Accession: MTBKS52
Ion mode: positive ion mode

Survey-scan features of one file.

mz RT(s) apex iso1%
186.988 951 3.2e1 -
579.560 951 2.7e1 -
102.127 951 2.1e1 -
601.530 951 1.9e1 -
572.506 951 1.8e1 -
165.992 951 1.8e1 -
525.502 951 1.3e1 -
112.089 951 1.3e1 -
393.217 951 7.1e0 -
588.549 951 3.3e1 -
563.543 951 2.7e1 -
555.557 951 1.9e1 -
629.555 951 1.3e1 -
716.184 951 1.2e1 -
597.620 951 1.1e1 -
256.912 951 8.1e0 -
610.632 952 3.0e1 -
676.659 952 2.2e1 -
384.355 952 1.7e1 -
114.018 952 1.1e1 -
538.531 952 3.9e1 -
524.517 952 3.8e1 -
650.651 952 2.8e1 -
575.535 952 2.1e1 -
576.558 953 3.8e1 -
526.541 953 2.8e1 -
520.481 953 2.8e1 -
644.612 953 2.6e1 -
245.887 953 2.3e1 -
612.541 953 1.5e1 -
677.683 953 1.4e1 -
530.479 953 1.2e1 -
552.559 953 4.3e1 -
630.599 953 2.9e1 -
574.530 953 2.2e1 -
170.094 953 7.1e0 -
618.597 954 4.1e1 -
607.592 954 2.8e1 -
616.579 954 2.7e1 -
105.958 954 1.2e1 -
718.731 954 1.1e1 -
576.543 954 3.9e1 -
480.443 954 1.7e1 -
487.365 954 1.2e1 -
537.521 955 2.3e1 -
674.637 955 2.1e1 -
597.603 955 1.6e1 -
589.570 955 1.5e1 -
112.082 955 9.1e0 -
555.566 955 2.0e1 -
115.969 955 1.9e1 -
141.000 956 3.3e1 -
560.523 956 2.1e1 -
558.503 956 1.2e1 -
479.432 956 1.0e1 -
223.995 956 3.9e1 -
622.629 956 3.8e1 -
666.682 956 2.8e1 -
484.478 956 1.7e1 -
576.555 957 3.6e1 -
535.498 957 1.6e1 -
542.562 957 1.4e1 -
561.516 957 1.4e1 -
531.481 957 1.4e1 -
494.821 957 1.3e1 -
650.652 957 3.1e1 -
586.532 957 2.2e1 -
103.960 957 2.1e1 -
563.530 957 2.0e1 -
686.664 957 2.0e1 -
569.570 957 1.4e1 -
113.962 957 5.1e0 -
567.569 958 3.0e1 -
285.305 958 2.7e1 -
616.596 958 2.7e1 -
583.615 958 2.0e1 -
468.458 958 1.0e1 -
544.501 958 1.0e1 -
620.609 958 4.1e1 -
579.561 958 2.7e1 -
591.560 958 2.6e1 -
674.658 958 2.4e1 -
354.379 958 2.1e1 -
355.291 958 1.2e1 -
436.366 958 9.1e0 -
548.514 959 3.2e1 -
498.504 959 2.1e1 -
658.504 959 8.2e0 -
580.587 959 4.2e1 -
562.537 959 3.7e1 -
593.589 959 2.4e1 -
496.478 959 1.9e1 -
623.621 959 1.7e1 -
509.487 959 1.4e1 -
680.718 959 1.1e1 -
183.970 959 9.1e0 -
554.566 960 4.5e1 -
602.563 960 3.3e1 -
534.496 960 2.5e1 -
927.244 960 2.1e1 -
686.644 960 2.1e1 -
165.996 960 9.1e0 -
646.618 960 4.4e1 -
574.532 960 2.6e1 -
339.345 961 2.5e1 -
635.626 961 1.9e1 -
142.992 961 1.9e1 -
101.509 961 1.4e1 -
399.287 961 9.7e0 -
590.567 961 4.1e1 -
186.983 961 3.1e1 -
628.589 961 2.9e1 -
605.575 961 2.4e1 -
702.679 961 1.8e1 -
112.087 961 1.7e1 -
124.086 961 1.2e1 -
687.643 961 1.1e1 -
105.955 961 1.0e1 -
632.615 962 3.9e1 -
112.520 962 3.0e1 -
522.502 962 3.0e1 -
644.610 962 2.9e1 -
662.634 962 2.7e1 -
532.494 962 2.0e1 -
140.962 962 1.1e1 -
355.301 962 7.6e0 -
722.617 962 5.1e0 -
624.650 962 2.9e1 -
678.679 962 2.4e1 -
657.599 962 1.6e1 -
497.475 962 9.1e0 -
639.668 963 2.1e1 -
136.023 963 1.9e1 -
114.016 963 8.1e0 -
536.522 964 3.9e1 -
574.520 964 2.6e1 -
600.542 964 2.5e1 -
286.907 964 1.0e1 -
505.447 964 9.1e0 -
650.648 964 3.8e1 -
182.965 964 3.8e1 -
630.587 964 3.7e1 -
406.332 964 3.4e1 -
553.544 964 2.6e1 -
656.615 964 1.9e1 -
103.955 965 2.4e1 -
672.626 965 1.9e1 -
508.477 965 1.8e1 -
511.501 965 1.1e1 -
636.632 965 4.2e1 -
146.984 965 3.8e1 -
524.521 965 3.0e1 -
616.594 965 2.7e1 -
494.468 965 1.9e1 -
546.489 965 1.4e1 -
149.022 965 1.4e1 -
102.092 965 9.7e0 -
581.581 966 3.3e1 -
604.573 966 3.2e1 -
141.961 966 2.7e1 -
492.452 966 1.4e1 -
675.669 966 1.1e1 -
660.646 966 2.6e1 -
645.618 966 2.1e1 -
633.618 966 2.1e1 -
498.502 966 1.9e1 -
105.956 966 1.4e1 -
100.959 966 8.2e0 -
531.481 966 7.7e0 -
715.208 967 2.0e1 -
555.568 967 1.9e1 -
540.552 967 3.0e1 -
397.288 967 1.2e1 -
525.502 967 1.2e1 -
507.480 967 9.1e0 -
658.619 968 2.6e1 -
141.988 968 2.2e1 -
700.666 968 1.6e1 -
743.667 968 6.1e0 -
452.398 968 6.1e0 -
580.584 968 4.3e1 -
620.626 968 4.1e1 -
526.529 968 2.9e1 -
539.530 968 2.3e1 -
523.513 968 1.9e1 -
622.622 969 4.3e1 -
102.125 969 2.5e1 -
599.507 969 1.1e1 -
714.681 969 1.0e1 -
562.530 969 3.6e1 -
524.514 969 3.2e1 -
648.641 969 3.1e1 -
565.553 969 2.7e1 -
626.550 969 2.0e1 -
611.620 969 1.7e1 -
101.012 969 1.1e1 -
550.531 970 3.9e1 -
676.684 970 2.5e1 -
494.459 970 1.9e1 -
643.587 970 1.4e1 -
